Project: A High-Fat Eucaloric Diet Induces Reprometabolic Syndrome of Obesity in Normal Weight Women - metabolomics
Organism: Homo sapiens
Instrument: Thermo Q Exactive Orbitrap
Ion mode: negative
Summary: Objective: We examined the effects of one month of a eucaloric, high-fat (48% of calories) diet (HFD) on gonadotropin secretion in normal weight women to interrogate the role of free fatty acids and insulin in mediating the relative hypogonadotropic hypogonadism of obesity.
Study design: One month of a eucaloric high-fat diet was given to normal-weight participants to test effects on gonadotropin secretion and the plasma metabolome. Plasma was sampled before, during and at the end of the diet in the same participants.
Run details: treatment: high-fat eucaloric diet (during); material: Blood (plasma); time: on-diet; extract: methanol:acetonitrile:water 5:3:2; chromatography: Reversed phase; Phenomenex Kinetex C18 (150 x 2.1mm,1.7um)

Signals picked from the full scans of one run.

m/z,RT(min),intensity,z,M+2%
142.943,3.85,7.5e4,-,-
203.030,3.85,5.4e4,-,-
183.934,3.85,4.6e4,-,-
138.970,3.85,4.0e4,-,-
311.897,3.85,3.6e4,-,-
344.006,3.85,2.0e5,-,-
215.009,3.85,9.8e4,-,-
171.077,3.85,5.0e4,-,-
302.964,3.85,4.6e4,-,-
238.913,3.85,4.4e4,-,-
201.113,3.85,4.2e4,-,-
325.185,3.85,4.2e4,-,-
131.035,3.86,4.0e5,-,-
177.077,3.86,1.9e5,-,-
198.078,3.86,1.8e5,-,-
158.046,3.86,7.6e4,-,-
203.093,3.86,7.1e4,-,-
196.062,3.86,6.6e4,-,-
143.035,3.86,6.4e4,-,-
131.043,3.86,6.2e4,-,-
152.082,3.86,6.0e4,-,-
126.066,3.86,5.5e4,-,-
174.107,3.86,5.5e4,-,-
316.890,3.86,4.7e4,-,-
237.089,3.86,4.4e4,-,-
197.083,3.86,4.3e4,-,-
135.038,3.86,4.2e4,-,-
233.867,3.87,1.3e5,-,-
141.066,3.87,6.4e4,-,-
123.066,3.87,4.8e4,-,-
149.082,3.87,4.4e4,-,-
171.047,3.87,4.3e4,-,-
175.079,3.87,3.5e4,-,-
201.135,3.87,1.1e5,-,-
612.262,3.87,8.0e4,1,-
201.957,3.87,7.8e4,-,-
365.219,3.88,6.7e4,-,-
174.863,3.88,6.7e4,-,-
122.071,3.88,5.8e4,-,-
119.932,3.88,4.3e4,-,-
299.099,3.88,2.1e5,-,-
176.970,3.88,1.5e5,-,-
232.869,3.88,1.5e5,-,-
103.002,3.88,1.4e5,-,-
390.313,3.88,1.2e5,-,-
116.071,3.88,8.2e4,-,-
241.144,3.88,5.1e4,-,-
112.936,3.88,4.8e4,-,-
157.005,3.88,3.3e4,-,-
177.967,3.89,4.1e5,-,-
239.078,3.89,3.9e5,-,-
271.941,3.89,3.3e5,-,-
130.086,3.89,1.3e5,-,-
174.933,3.89,1.2e5,-,-
211.919,3.89,1.2e5,-,-
219.851,3.89,1.2e5,-,-
156.056,3.89,1.1e5,-,-
238.969,3.89,8.1e4,-,-
270.943,3.89,7.6e4,-,-
157.086,3.89,6.7e4,-,-
192.928,3.89,5.8e4,-,-
339.928,3.89,5.2e4,-,-
122.974,3.89,5.2e4,-,-
311.896,3.89,4.9e4,-,-
288.948,3.89,4.5e4,-,-
622.335,3.89,4.3e4,-,-
376.297,3.89,4.2e4,-,-
175.861,3.89,4.1e4,-,-
299.045,3.89,4.1e4,-,-
608.319,3.89,4.0e4,-,-
274.884,3.89,3.8e4,-,-
134.054,3.89,3.7e4,-,-
258.940,3.89,3.6e4,-,-
146.046,3.89,3.4e4,-,-
240.982,3.89,3.2e4,-,-
163.952,3.89,1.7e5,-,-
207.942,3.89,1.7e5,-,-
203.023,3.89,1.2e5,-,-
183.067,3.89,9.6e4,-,-
130.964,3.89,9.1e4,-,-
228.064,3.89,8.0e4,-,-
242.080,3.89,7.8e4,-,-
174.078,3.89,7.8e4,-,-
171.102,3.89,7.7e4,-,-
168.043,3.89,5.7e4,-,-
155.035,3.89,5.0e4,-,-
175.098,3.89,3.8e4,-,-
202.026,3.90,9.8e4,-,-
104.034,3.90,5.5e4,-,-
112.998,3.90,3.7e4,-,-
151.070,3.90,3.6e4,-,-
100.003,3.91,1.6e5,-,-
289.897,3.91,9.2e4,-,-
212.094,3.91,9.7e4,-,-
191.093,3.91,8.7e4,-,-
176.082,3.91,6.0e4,-,-
172.070,3.91,4.0e4,-,-
211.073,3.91,3.9e4,-,-
274.932,3.91,3.7e4,-,-
176.057,3.91,3.0e4,-,-
112.003,3.91,2.4e4,-,-
118.923,3.92,2.4e5,-,-
222.955,3.92,2.1e5,-,-
275.881,3.92,1.3e5,-,-
325.913,3.92,7.2e4,-,-
244.925,3.92,5.8e4,-,-
178.965,3.92,5.7e4,-,-
290.964,3.92,5.3e4,-,-
292.891,3.92,5.1e4,-,-
312.899,3.92,4.0e4,-,-
230.909,3.92,3.5e4,-,-
199.897,3.92,3.5e4,-,-
162.930,3.92,3.4e4,-,-
132.959,3.92,3.0e4,-,-
222.961,3.92,2.8e4,-,-
254.961,3.92,2.8e4,-,-
234.920,3.93,1.7e5,-,-
208.940,3.93,9.8e4,-,-
98.971,3.93,8.2e4,-,-
276.874,3.93,8.0e4,-,-
274.879,3.93,6.4e4,-,-
240.945,3.93,6.3e4,-,-
272.939,3.93,3.6e4,-,-
254.997,3.93,3.6e4,-,-
236.917,3.93,3.5e4,-,-
176.894,3.93,2.8e4,-,-
242.941,3.93,3.2e4,-,-
193.926,3.94,5.9e4,-,-
72.992,3.95,2.4e5,-,-
176.949,3.95,2.2e5,-,-
189.007,3.95,1.0e5,-,-
124.058,3.95,4.7e4,-,-
300.912,3.95,4.2e4,-,-
164.071,3.95,3.5e4,-,-
236.878,3.95,3.5e4,-,-
157.005,3.95,3.1e4,-,-
148.918,3.95,3.1e4,-,-
99.007,3.95,3.0e4,-,-
90.932,3.95,3.0e4,-,-
92.032,3.95,8.6e4,-,-
173.994,3.95,8.1e4,-,-
188.009,3.95,7.7e4,-,-
169.051,3.95,7.2e4,-,-
93.027,3.95,5.8e4,-,-
230.105,3.95,4.7e4,-,-
292.946,3.96,6.5e4,-,-
157.011,3.96,3.5e4,-,-
146.994,3.96,3.4e4,-,-
212.901,3.96,3.4e4,-,-
130.956,3.96,3.2e4,-,-
165.066,3.96,2.5e4,-,-
160.938,3.97,3.3e5,-,-
243.909,3.97,3.2e5,-,-
232.925,3.97,2.4e5,-,-
206.944,3.97,2.3e5,-,-
161.913,3.97,1.6e5,-,-
162.934,3.97,1.4e5,-,-
132.029,3.97,1.0e5,-,-
149.936,3.97,7.2e4,-,-
103.039,3.97,6.7e4,-,-
213.935,3.97,4.4e4,-,-
203.067,3.97,3.8e4,-,-
199.883,3.97,3.7e4,-,-
102.932,3.97,3.5e4,-,-
182.961,3.97,3.2e4,-,-
118.943,3.97,3.1e4,-,-
164.934,3.97,2.7e4,-,-
140.034,3.97,2.5e4,-,-
221.963,3.97,2.4e4,-,-
233.924,3.98,3.5e4,-,-
131.060,3.98,3.2e4,-,-
316.890,3.98,5.9e4,-,-
116.924,3.99,1.8e5,-,-
98.955,3.99,9.1e4,-,-
261.073,3.99,4.0e4,-,-
213.898,3.99,3.8e4,-,-
191.947,3.99,3.7e4,-,-
149.071,3.99,3.6e4,-,-
96.044,3.99,3.5e4,-,-
176.894,3.99,3.1e4,-,-
241.933,3.99,2.8e4,-,-
218.104,3.99,2.8e4,-,-
196.910,3.99,2.8e4,-,-
111.038,3.99,2.8e4,-,-
224.094,3.99,2.6e4,-,-
199.919,3.99,6.8e4,-,-
90.026,3.99,5.2e4,-,-
238.913,3.99,3.8e4,-,-
210.900,3.99,3.7e4,-,-
116.914,3.99,2.7e4,-,-
290.895,4.00,6.0e4,-,-
147.920,4.00,4.2e4,-,-
66.016,4.01,4.9e4,-,-
129.003,4.01,2.8e4,-,-
116.070,4.01,2.7e4,-,-
190.949,4.01,2.7e4,-,-
116.924,4.01,1.4e5,-,-
146.922,4.01,7.2e4,-,-
135.894,4.02,2.5e5,-,-
196.885,4.02,2.1e5,-,-
204.965,4.02,2.9e4,-,-
229.084,4.02,2.9e4,-,-
129.018,4.02,2.7e4,-,-
118.943,4.02,3.0e4,-,-
244.907,4.02,3.0e4,-,-
109.003,4.02,2.9e4,-,-
197.885,4.02,2.9e4,-,-
171.019,4.02,2.5e4,-,-
160.070,4.04,2.8e4,-,-
137.891,4.04,9.9e4,-,-
256.927,4.04,9.5e4,-,-
199.850,4.04,4.8e4,-,-
112.050,4.05,1.0e5,-,-
201.859,4.05,3.7e4,-,-
206.961,4.05,2.8e4,-,-
116.936,4.05,2.6e4,-,-
115.029,4.06,1.1e5,-,-
108.044,4.06,5.5e4,-,-
149.054,4.06,5.1e4,-,-
293.892,4.06,4.9e4,-,-
149.071,4.06,3.4e4,-,-
131.060,4.06,3.3e4,-,-
243.100,4.06,3.2e4,-,-
130.956,4.06,3.1e4,-,-
292.837,4.07,1.2e5,-,-
132.899,4.07,1.1e5,-,-
197.903,4.07,9.6e4,-,-
117.066,4.07,6.1e4,-,-
258.923,4.07,5.1e4,-,-
139.061,4.07,5.0e4,-,-
242.911,4.07,4.9e4,-,-
215.914,4.07,3.0e4,-,-
99.044,4.07,2.6e4,-,-
200.858,4.07,1.4e5,-,-
316.779,4.07,1.3e5,-,-
98.043,4.07,5.9e4,-,-
295.831,4.08,3.1e5,-,-
214.859,4.08,1.6e5,-,-
116.923,4.08,1.5e5,-,-
218.852,4.08,1.2e5,-,-
307.908,4.08,3.5e4,-,-
204.928,4.08,2.8e4,-,-
154.974,4.09,3.0e4,-,-
217.854,4.10,3.6e5,-,-
175.062,4.10,2.8e5,-,-
162.066,4.10,2.8e5,-,-
133.040,4.10,1.8e5,-,-
160.051,4.10,1.8e5,-,-
146.035,4.10,1.7e5,-,-
161.046,4.10,1.6e5,-,-
187.062,4.10,1.5e5,-,-
337.797,4.10,1.2e5,-,-
202.073,4.10,1.2e5,-,-
274.884,4.10,8.2e4,-,-
210.921,4.10,7.4e4,-,-
228.089,4.10,7.3e4,-,-
196.905,4.10,6.6e4,-,-
158.035,4.10,6.5e4,-,-
132.019,4.10,6.1e4,-,-
153.066,4.10,5.7e4,-,-
172.051,4.10,5.4e4,-,-
199.062,4.10,5.2e4,-,-
317.779,4.10,5.1e4,-,-
126.055,4.10,4.9e4,-,-
203.057,4.10,4.7e4,-,-
164.065,4.10,4.6e4,-,-
276.880,4.10,4.3e4,-,-
215.093,4.10,4.2e4,-,-
185.046,4.10,4.0e4,-,-
213.078,4.10,3.9e4,-,-
246.100,4.10,3.7e4,-,-
186.067,4.10,3.6e4,-,-
153.913,4.10,3.6e4,-,-
231.089,4.10,3.6e4,-,-
199.073,4.10,3.3e4,-,-
133.922,4.10,3.1e4,-,-
150.889,4.10,2.9e4,-,-
229.930,4.10,2.4e4,-,-
296.829,4.10,1.1e5,1,-
336.796,4.10,6.0e4,-,-
176.057,4.10,5.0e4,-,-
220.084,4.10,3.7e4,-,-
117.931,4.10,3.7e4,-,-
179.093,4.10,3.2e4,-,-
178.073,4.10,3.2e4,-,-
108.027,4.10,3.1e4,-,-
108.038,4.10,2.8e4,-,-
276.821,4.10,2.7e4,-,-
143.915,4.10,2.3e4,-,-
99.007,4.11,2.8e4,-,-
340.796,4.11,1.7e5,-,-
78.958,4.11,1.4e5,-,-
288.899,4.11,9.1e4,-,-
342.799,4.11,7.0e4,-,-
147.055,4.11,5.8e4,-,-
168.910,4.11,3.9e4,-,-
165.066,4.11,3.6e4,-,-
169.908,4.11,3.6e4,-,-
83.026,4.11,3.4e4,-,-
175.946,4.11,2.2e4,-,-
163.062,4.12,4.1e5,-,-
174.946,4.12,3.8e5,-,-
119.024,4.12,2.0e5,-,-
189.078,4.12,1.9e5,-,-
88.987,4.12,1.9e5,-,-
178.061,4.12,1.6e5,-,-
154.061,4.12,1.6e5,-,-
285.990,4.12,1.4e5,-,-
193.073,4.12,1.3e5,-,-
173.046,4.12,1.2e5,-,-
112.039,4.12,1.1e5,-,-
196.894,4.12,1.1e5,-,-
174.066,4.12,1.0e5,-,-
137.046,4.12,1.0e5,-,-
334.798,4.12,9.4e4,-,-
214.073,4.12,7.6e4,-,-
192.077,4.12,7.3e4,-,-
204.089,4.12,7.1e4,-,-
168.077,4.12,7.1e4,-,-
188.057,4.12,6.9e4,-,-
125.071,4.12,6.6e4,-,-
147.030,4.12,6.4e4,-,-
219.088,4.12,6.3e4,-,-
217.073,4.12,5.1e4,-,-
207.088,4.12,4.9e4,-,-
167.057,4.12,4.8e4,-,-
181.072,4.12,4.8e4,-,-
232.084,4.12,4.7e4,-,-
200.057,4.12,4.5e4,-,-
83.032,4.12,4.0e4,-,-
198.901,4.12,3.8e4,-,-
212.917,4.12,3.8e4,-,-
211.073,4.12,3.8e4,-,-
115.006,4.12,3.6e4,-,-
206.068,4.12,3.5e4,-,-
218.104,4.12,3.5e4,-,-
246.888,4.12,3.4e4,-,-
145.040,4.12,3.3e4,-,-
218.068,4.12,3.3e4,-,-
244.084,4.12,3.2e4,-,-
204.077,4.12,3.2e4,-,-
223.083,4.12,3.2e4,-,-
372.809,4.12,3.0e4,-,-
241.084,4.12,3.0e4,-,-
170.046,4.12,2.9e4,-,-
247.886,4.12,2.9e4,-,-
210.088,4.12,2.6e4,-,-
196.910,4.12,2.6e4,-,-
92.013,4.13,2.9e4,-,-
137.054,4.14,4.8e4,-,-
341.796,4.14,2.9e4,-,-
338.795,4.15,1.3e5,-,-
108.027,4.15,3.4e4,-,-
198.905,4.15,3.1e4,-,-
156.077,4.15,2.6e4,-,-
94.028,4.15,1.2e5,-,-
339.797,4.15,9.1e4,-,-
111.038,4.15,2.9e4,-,-
146.046,4.15,2.7e4,-,-
96.027,4.15,2.2e4,-,-
140.045,4.17,2.5e5,-,-
226.073,4.17,3.5e4,-,-
189.041,4.17,3.2e4,-,-
262.819,4.17,3.1e4,-,-
238.969,4.17,2.6e4,-,-
121.039,4.17,3.9e5,-,-
139.050,4.17,1.9e5,-,-
166.061,4.17,1.6e5,-,-
111.055,4.17,1.3e5,-,-
179.057,4.17,1.0e5,-,-
176.046,4.17,7.1e4,-,-
66.008,4.17,6.1e4,-,-
190.062,4.17,5.7e4,-,-
94.003,4.17,4.8e4,-,-
159.030,4.17,4.4e4,-,-
208.072,4.17,3.9e4,-,-
221.068,4.17,2.6e4,-,-
114.055,4.17,2.1e4,-,-
150.889,4.18,2.9e4,-,-
177.041,4.19,4.0e4,-,-
134.046,4.19,2.7e4,-,-
122.024,4.19,4.1e4,-,-
178.950,4.20,2.5e4,-,-
152.046,4.20,2.1e5,-,-
98.035,4.20,1.8e5,-,-
169.061,4.20,1.2e5,-,-
135.030,4.20,9.5e4,-,-
84.019,4.20,8.8e4,-,-
182.056,4.20,6.1e4,-,-
124.039,4.20,5.1e4,-,-
142.061,4.20,4.4e4,-,-
153.041,4.20,2.7e4,-,-
122.043,4.20,2.5e4,-,-
204.904,4.21,4.3e4,-,-
196.977,4.21,2.7e4,-,-
194.981,4.22,1.1e5,-,-
223.977,4.22,9.1e4,-,-
159.014,4.22,8.3e4,-,-
209.961,4.22,7.7e4,-,-
212.937,4.22,3.4e4,-,-
